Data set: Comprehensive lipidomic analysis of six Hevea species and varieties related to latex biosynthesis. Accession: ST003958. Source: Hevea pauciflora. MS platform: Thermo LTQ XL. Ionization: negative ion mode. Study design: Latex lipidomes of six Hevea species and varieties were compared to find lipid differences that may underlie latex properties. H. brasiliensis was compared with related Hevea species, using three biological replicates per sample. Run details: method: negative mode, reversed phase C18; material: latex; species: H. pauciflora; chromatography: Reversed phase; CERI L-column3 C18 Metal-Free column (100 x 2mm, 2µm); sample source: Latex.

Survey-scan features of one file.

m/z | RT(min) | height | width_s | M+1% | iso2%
250.2 | 31.94 | 2.4e3 | 6 | - | -
1106.1 | 31.96 | 3.0e3 | 18 | - | -
242.9 | 31.99 | 2.8e3 | 14 | - | -
249.1 | 32.02 | 1.4e4 | 19 | - | -
425.1 | 32.07 | 2.8e3 | 8 | - | -
249.1 | 32.08 | 1.5e4 | 19 | - | -
543.1 | 32.14 | 5.1e3 | 37 | - | -
250.2 | 32.20 | 2.4e3 | 15 | - | -
305.0 | 32.24 | 3.0e3 | 8 | - | -
543.0 | 32.28 | 5.2e3 | 4 | - | -
242.9 | 32.28 | 3.4e3 | 12 | - | -
233.2 | 32.30 | 5.6e3 | 11 | - | -
502.1 | 32.36 | 3.3e3 | 12 | - | -
249.1 | 32.38 | 1.4e4 | 14 | 20 | -
387.0 | 32.38 | 1.7e3 | 11 | - | -
543.1 | 32.43 | 6.4e3 | 27 | - | -
242.9 | 32.46 | 3.8e3 | 23 | - | -
1146.0 | 32.53 | 2.4e3 | 37 | - | -
880.4 | 32.60 | 1.8e3 | 8 | - | -
1262.7 | 32.65 | 2.5e3 | 15 | - | -
249.1 | 32.78 | 1.5e4 | 20 | 13 | -
641.1 | 32.80 | 1.0e4 | 82 | - | -
214.9 | 32.82 | 2.7e3 | 12 | - | -
211.0 | 32.82 | 2.1e3 | 8 | - | -
544.1 | 32.83 | 1.9e3 | 6 | - | -
214.9 | 32.97 | 2.7e3 | 21 | - | -
250.2 | 32.98 | 2.5e3 | 6 | - | -
434.9 | 33.01 | 3.1e3 | 12 | - | -
1262.7 | 33.01 | 2.5e3 | 10 | - | -
502.1 | 33.05 | 2.6e3 | 8 | - | -
1122.3 | 33.14 | 3.1e3 | 359 | - | -
304.9 | 33.21 | 1.1e4 | 94 | - | -
321.9 | 33.21 | 3.0e3 | 9 | - | -
1262.7 | 33.21 | 2.3e3 | 9 | - | -
249.1 | 33.24 | 1.4e4 | 17 | - | -
434.9 | 33.33 | 3.6e3 | 17 | - | -
233.2 | 33.37 | 6.8e3 | 37 | - | -
214.9 | 33.49 | 3.2e3 | 15 | - | -
1262.7 | 33.55 | 3.0e3 | 26 | - | -
233.2 | 33.56 | 5.6e3 | 9 | - | -
